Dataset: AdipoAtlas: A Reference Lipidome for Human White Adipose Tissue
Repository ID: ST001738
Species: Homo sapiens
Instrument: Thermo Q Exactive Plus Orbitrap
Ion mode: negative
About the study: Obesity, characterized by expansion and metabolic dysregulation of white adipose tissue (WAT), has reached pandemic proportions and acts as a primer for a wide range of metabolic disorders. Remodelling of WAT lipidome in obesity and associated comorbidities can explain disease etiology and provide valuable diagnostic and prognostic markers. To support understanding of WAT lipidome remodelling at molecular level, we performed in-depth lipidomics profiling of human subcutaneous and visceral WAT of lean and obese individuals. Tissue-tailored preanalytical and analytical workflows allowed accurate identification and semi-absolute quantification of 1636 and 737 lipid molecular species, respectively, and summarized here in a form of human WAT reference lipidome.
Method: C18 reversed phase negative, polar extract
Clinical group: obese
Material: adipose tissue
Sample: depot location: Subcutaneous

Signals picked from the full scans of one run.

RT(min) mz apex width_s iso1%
0.51 146.938 6.8e7 3 2
0.51 190.928 5.8e7 3 3
0.51 336.859 5.3e7 3 4
0.51 308.864 1.5e7 3 4
0.51 482.789 7.1e6 3 9
0.51 334.863 7.1e6 3 4
0.51 144.943 4.1e6 3 2
0.51 188.933 3.7e6 3 -
0.51 307.856 3.5e6 3 -
0.51 335.862 3.3e6 3 7
0.51 408.788 3.3e6 3 7
0.51 262.858 3.2e6 3 2
0.51 235.926 2.5e6 3 5
0.51 326.830 2.3e6 8 3
0.51 207.931 2.0e6 3 4
0.51 306.868 1.9e6 3 -
0.51 100.953 1.8e6 2 -
0.51 231.931 1.7e6 3 4
0.51 145.942 1.6e6 2 5
0.51 480.793 1.4e6 3 -
0.51 189.931 1.4e6 2 16
0.51 292.869 1.3e6 3 -
0.51 353.849 1.3e6 4 3
0.51 396.788 1.3e6 3 7
0.51 424.783 1.3e6 3 -
0.52 102.949 2.8e7 2 1
0.52 554.718 3.8e6 4 14
0.53 206.973 4.4e6 11 4
0.55 146.939 1.3e7 2 -
0.55 178.978 5.8e6 13 4
0.64 102.949 1.8e6 9 -
0.83 174.956 2.0e6 22 -
0.88 134.865 2.9e6 3 -
0.90 102.957 1.2e6 2 -
0.91 248.960 5.5e6 3 -
0.91 132.868 3.6e6 3 -
0.92 132.868 3.6e6 14 -
0.93 102.957 5.6e6 2 -
0.95 134.865 1.9e6 10 -
0.97 112.985 6.7e7 4 2
0.97 102.957 7.9e6 4 2
0.97 306.919 6.5e6 4 5
0.97 238.932 6.2e6 5 3
0.97 374.906 4.1e6 4 5
0.97 442.894 3.7e6 4 7
0.97 510.881 3.1e6 4 7
0.97 156.963 3.0e6 6 3
0.97 578.869 2.2e6 5 9
0.97 129.976 1.7e6 5 -
0.97 296.890 1.5e6 4 5
0.98 248.960 2.5e7 5 4
0.98 316.948 2.0e7 6 5
0.98 384.935 1.2e7 6 6
0.98 452.923 9.5e6 5 8
0.98 180.973 9.2e6 7 4
0.98 520.910 6.6e6 5 10
0.98 588.898 4.2e6 5 12
0.98 656.885 1.9e6 6 11
0.99 135.031 1.2e6 11 8
1.04 112.986 3.5e7 2 -
1.16 212.075 1.6e6 60 -
1.17 163.033 1.4e6 10 -
1.28 145.087 1.7e6 9 8
1.33 242.176 1.5e6 10 14
1.33 116.928 1.5e6 9 -
1.34 178.978 2.7e6 10 -
1.39 203.065 4.8e6 9 12
1.43 116.928 1.7e6 6 -
1.56 116.928 2.0e6 8 -
1.60 221.082 1.3e6 13 13
1.61 178.978 3.1e6 19 4
1.62 116.928 1.9e6 4 -
1.62 206.973 1.6e6 58 5
1.68 178.978 2.8e6 4 -
1.75 116.928 1.9e6 2 -
1.78 116.928 1.9e6 18 -
1.91 178.978 2.4e6 11 -
1.97 174.956 2.1e6 59 -
2.06 178.978 2.3e6 6 -
2.09 116.928 1.6e6 9 -
2.15 212.075 1.4e6 15 -
2.17 294.179 2.7e6 12 7
2.20 293.176 1.5e7 13 -
2.21 178.978 2.2e6 5 -
2.21 116.928 1.5e6 2 -
2.24 116.928 1.5e6 6 -
2.33 178.978 2.4e6 8 -
2.33 239.129 1.5e6 13 13
2.39 178.978 2.5e6 6 -
2.50 206.973 1.4e6 76 -
2.65 178.978 2.3e6 2 -
2.74 132.868 1.2e6 7 -
2.78 178.978 2.1e6 8 -
2.90 265.148 7.1e6 13 13
2.95 112.986 1.2e6 7 -
2.97 112.986 1.2e6 2 -
3.00 178.978 1.9e6 13 -
3.00 112.986 1.3e6 2 -
3.15 112.986 1.4e6 2 -
3.18 212.075 1.5e6 50 -
3.24 112.986 1.4e6 8 -
3.29 178.978 1.9e6 6 -
3.33 178.978 1.8e6 6 -
3.34 212.075 1.4e6 14 -
3.39 112.986 1.5e6 11 -
3.43 174.956 2.6e6 81 -
3.43 178.978 1.8e6 6 -
3.46 212.075 1.3e6 4 -
3.52 212.075 1.5e6 6 -
3.53 178.978 1.8e6 5 -
3.53 233.155 1.7e6 14 15
3.53 132.868 1.3e6 8 -
3.58 112.986 1.6e6 11 -
3.60 311.169 1.5e6 18 18
3.66 132.868 1.4e6 11 -
3.67 178.978 1.8e6 7 -
3.70 212.075 1.5e6 9 -
3.76 178.978 1.9e6 5 -
3.79 132.868 1.4e6 19 -
3.80 212.075 1.5e6 10 -
4.02 178.978 1.8e6 11 -
4.07 132.868 1.4e6 4 -
4.14 132.868 1.4e6 5 -
4.15 212.075 1.5e6 22 -
4.21 178.978 1.5e6 4 -
4.25 132.868 1.4e6 6 -
4.26 178.978 1.5e6 2 -
4.33 212.075 1.5e6 9 -
4.34 178.978 1.5e6 6 -
4.40 174.956 2.9e6 57 -
4.45 325.184 1.6e6 17 20
4.47 178.978 1.4e6 5 -
4.49 250.145 1.5e6 10 14
4.52 212.075 1.4e6 6 -
4.56 132.868 1.3e6 4 -
4.56 178.978 1.5e6 9 -
4.57 132.868 1.4e6 16 -
4.62 212.075 1.4e6 8 -
4.71 178.978 1.5e6 4 -
4.79 178.978 1.4e6 5 -
4.87 112.986 2.0e6 4 -
4.91 212.075 1.6e6 25 -
4.94 132.868 1.5e6 11 -
4.94 178.978 1.2e6 3 -
4.98 174.956 3.0e6 66 -
5.00 112.986 2.1e6 3 -
5.02 132.868 1.5e6 14 -
5.07 178.978 1.3e6 4 -
5.13 112.986 1.9e6 3 -
5.15 178.978 1.3e6 4 -
5.16 212.075 1.4e6 5 -
5.22 178.978 1.3e6 4 -
5.26 178.978 1.3e6 6 -
5.32 212.075 1.5e6 8 -
5.39 212.075 1.4e6 3 -
5.51 212.075 1.4e6 7 -
5.67 212.075 1.4e6 9 -
5.72 132.868 1.5e6 3 -
5.82 112.986 2.1e6 3 -
5.88 212.075 1.5e6 17 -
6.01 112.986 2.3e6 9 -
6.02 132.868 1.6e6 2 -
6.08 174.956 3.0e6 25 -
6.09 112.986 2.3e6 7 -
6.12 132.868 1.6e6 3 -
6.13 174.956 3.0e6 12 -
6.13 212.075 1.5e6 7 -
6.16 132.868 1.7e6 5 -
6.28 132.868 1.6e6 4 -
6.31 112.986 2.2e6 2 -
6.31 540.331 1.6e6 16 27
6.36 212.075 1.5e6 4 -
6.40 112.986 2.3e6 6 -
6.41 174.956 3.0e6 9 -
6.44 212.075 1.5e6 5 -
6.46 112.986 2.2e6 11 -
6.48 132.868 1.8e6 9 -
6.55 212.075 1.6e6 10 -
6.59 573.390 4.2e6 14 28
6.60 174.956 2.9e6 5 -
6.69 174.956 2.9e6 4 -
6.75 112.986 2.4e6 5 -
6.78 132.868 1.8e6 6 -
6.78 212.075 1.4e6 3 -
6.81 112.986 2.3e6 6 -
6.87 212.075 1.5e6 14 -
6.92 174.956 3.1e6 25 -
6.93 132.868 1.9e6 4 -
6.95 112.986 2.5e6 2 -
6.98 112.986 2.5e6 6 -
7.09 112.986 2.4e6 6 -
7.11 212.075 1.5e6 5 -
7.21 212.075 1.5e6 6 -
7.22 132.868 1.8e6 5 -
7.24 112.986 2.4e6 3 -
7.26 132.868 2.0e6 3 -
7.29 112.986 2.5e6 3 -
7.30 212.075 1.5e6 4 -
7.32 132.868 2.0e6 5 -
7.33 112.986 2.5e6 12 -
7.35 212.075 1.5e6 9 -
7.38 112.986 2.5e6 5 -
7.43 174.956 3.2e6 24 -
7.53 174.956 3.1e6 2 -
7.56 132.868 1.9e6 8 -
7.60 242.943 1.2e6 24 -
7.61 112.986 2.6e6 6 -
7.62 174.956 3.2e6 8 -
7.73 212.075 1.6e6 5 -
7.75 174.956 3.1e6 5 -
7.77 132.868 1.9e6 3 -
7.81 112.986 2.6e6 4 -
7.83 174.956 3.2e6 7 -
7.83 112.986 2.7e6 12 -
7.85 212.075 1.5e6 7 -
7.88 327.233 1.5e6 9 24
7.90 174.956 3.2e6 5 -
7.92 212.075 1.5e6 5 -
7.98 112.986 2.6e6 2 -
8.00 174.956 3.3e6 6 -
8.02 112.986 2.7e6 4 -
8.05 212.075 1.6e6 8 -
8.07 112.986 2.5e6 3 -
8.11 174.956 3.3e6 4 -
8.16 174.956 3.2e6 11 -
8.17 132.868 2.1e6 31 -
8.22 212.075 1.5e6 3 -
8.27 303.233 3.0e6 9 22
8.31 112.986 2.8e6 3 -
8.32 212.075 1.6e6 7 -
8.36 174.956 3.2e6 5 -
8.39 242.943 1.2e6 31 -
8.42 112.986 2.7e6 6 -
8.54 174.956 3.2e6 10 -
8.57 212.075 1.6e6 10 -
8.59 212.075 1.5e6 6 -
8.60 158.975 1.3e6 3 -
8.61 174.956 3.2e6 4 -
8.63 112.986 2.6e6 3 -
8.65 112.986 2.7e6 3 -
8.66 174.956 3.2e6 11 -
8.67 132.868 2.2e6 23 -
8.77 112.986 2.8e6 3 -
8.77 212.075 1.5e6 6 -
8.83 112.986 2.8e6 6 -
8.86 212.075 1.5e6 5 -
8.89 174.956 3.2e6 24 -
8.90 112.986 2.9e6 6 -
8.90 132.868 2.2e6 10 -
9.12 112.986 2.7e6 2 -
9.13 132.868 2.2e6 6 -
9.14 112.986 2.9e6 3 -
9.15 212.075 1.5e6 4 -
9.18 212.075 1.6e6 4 -
9.26 441.203 2.9e6 9 26
9.28 212.075 1.5e6 4 -
9.32 416.330 2.3e6 10 -
9.32 132.868 2.2e6 3 -
9.35 174.956 3.3e6 15 -
9.35 426.359 7.8e6 10 27
9.36 212.075 1.7e6 6 -
9.41 132.868 2.4e6 8 -
9.43 112.986 2.9e6 3 -
9.47 242.943 1.3e6 42 -
9.47 112.986 3.0e6 3 -
9.50 112.986 2.8e6 3 -
9.60 212.075 1.5e6 10 -
9.62 132.868 2.3e6 16 -
9.67 212.075 1.6e6 3 -
9.68 174.956 3.2e6 10 -
9.68 112.986 3.0e6 5 -
9.74 174.956 3.3e6 3 -
9.75 112.986 3.0e6 9 -
9.78 132.868 2.4e6 13 -
9.79 212.075 1.5e6 5 -
9.87 112.986 2.7e6 2 -
9.89 212.075 1.5e6 7 -
9.93 174.956 3.2e6 6 -
9.94 112.986 2.9e6 3 -
9.95 158.975 1.3e6 7 -
9.97 174.956 3.4e6 3 -
9.98 112.986 3.0e6 4 -
9.98 212.075 1.6e6 6 -
9.98 134.865 1.4e6 23 -
10.03 174.956 3.4e6 3 -
10.06 174.956 3.5e6 3 -
10.08 212.075 1.6e6 6 -
10.08 134.865 1.3e6 7 -
10.15 174.956 3.7e6 5 -
10.16 488.395 3.7e7 9 30
10.16 478.367 1.0e7 10 -
10.16 112.986 3.6e6 3 -
10.16 442.390 2.3e6 9 30
10.17 132.868 2.6e6 18 -
10.17 212.075 1.5e6 3 -
10.18 112.985 3.5e6 2 -
10.19 174.956 3.8e6 5 -
10.19 480.364 3.2e6 9 30
10.19 479.370 2.9e6 9 15
10.19 505.386 2.9e6 10 -
10.20 134.865 1.5e6 12 -
10.21 112.985 3.5e6 3 -
10.21 132.868 2.6e6 3 -
10.22 158.975 1.8e6 9 -
10.23 281.248 3.6e6 11 20
10.24 212.075 1.6e6 5 -
10.24 112.985 3.3e6 3 -
10.29 174.956 3.6e6 40 -
10.29 112.986 3.4e6 2 -
10.30 112.986 3.1e6 2 -
10.31 212.075 1.6e6 7 -
10.39 132.868 2.5e6 24 -
10.39 134.865 1.4e6 24 -
10.40 212.075 1.6e6 6 -
10.45 112.986 3.1e6 6 -
10.50 112.986 3.0e6 2 -
10.56 134.865 1.3e6 16 -
10.62 112.986 3.0e6 4 -
10.68 212.075 1.6e6 15 -
10.70 112.986 3.2e6 7 -
10.75 112.986 3.2e6 7 -
10.76 212.075 1.6e6 6 -
10.77 132.868 2.6e6 15 -
10.78 134.865 1.2e6 5 -
10.85 112.986 3.3e6 3 -
10.88 112.986 3.2e6 5 -
10.94 132.868 2.5e6 3 -
10.98 112.986 3.3e6 7 -
10.99 212.075 1.5e6 7 -
11.00 132.868 2.4e6 4 -
11.04 112.986 3.2e6 2 -
11.04 132.868 2.5e6 4 -
11.06 112.986 3.4e6 7 -
11.18 212.075 1.7e6 24 -
11.22 112.986 3.3e6 7 -
11.28 132.868 2.5e6 17 -
11.36 112.986 3.3e6 2 -
11.38 112.986 3.2e6 3 -
11.41 132.868 2.4e6 2 -
11.43 134.865 1.2e6 13 -
11.44 112.986 3.3e6 3 -
11.45 132.868 2.5e6 4 -
11.45 212.075 1.5e6 11 -
11.52 112.986 3.4e6 6 -
11.53 242.943 1.4e6 112 -
11.53 316.948 1.2e6 33 -
11.65 248.960 1.6e6 110 -
11.68 132.868 2.5e6 3 -
11.69 112.986 3.4e6 7 -
11.72 212.075 1.6e6 8 -
11.77 112.986 3.4e6 3 -
11.79 112.986 3.4e6 9 -
11.80 134.865 1.4e6 9 -
11.84 472.401 2.0e7 10 30
11.84 462.372 3.9e6 11 27
11.84 134.865 1.5e6 16 -
11.85 212.075 1.7e6 4 -
11.88 132.868 2.7e6 12 -
11.90 174.956 3.3e6 72 -
11.90 316.948 1.2e6 28 -
11.98 112.986 3.2e6 2 -
12.02 212.075 1.6e6 4 -
12.04 112.986 3.3e6 6 -
12.09 112.986 3.2e6 2 -
12.10 112.986 3.3e6 7 -
12.16 174.956 3.4e6 7 -
12.19 134.865 2.5e6 6 -
12.23 132.868 3.1e6 4 -
12.24 115.921 1.3e6 5 -
12.25 112.986 3.5e6 21 -
12.25 132.868 3.4e6 3 -
12.26 174.956 3.5e6 2 -
12.26 158.975 1.7e6 4 -
12.28 174.956 3.6e6 5 -
12.31 132.868 3.2e6 6 -
12.37 134.865 1.8e6 4 -
12.38 174.956 3.3e6 4 -
12.44 248.960 1.4e6 3 -
12.46 174.956 3.2e6 12 -
12.46 132.868 2.6e6 3 -
12.53 112.986 3.5e6 3 -
12.53 248.960 1.7e6 7 -
12.53 134.865 1.2e6 7 -
12.55 112.986 3.4e6 2 -
12.58 134.865 1.2e6 4 -
12.59 212.075 1.5e6 5 -
12.62 316.948 1.4e6 33 -
12.63 134.865 1.2e6 2 -
12.64 112.986 3.5e6 5 -
12.66 112.986 3.3e6 4 -
12.66 212.075 1.6e6 4 -
12.66 134.865 1.2e6 7 -
12.67 132.868 2.8e6 11 -
12.69 112.986 3.4e6 3 -
12.70 242.943 1.4e6 81 -
12.72 132.868 2.6e6 6 -
12.77 212.075 1.6e6 4 -
12.86 212.075 1.7e6 7 -
12.92 691.503 2.4e6 14 40
12.92 850.553 2.0e6 9 50
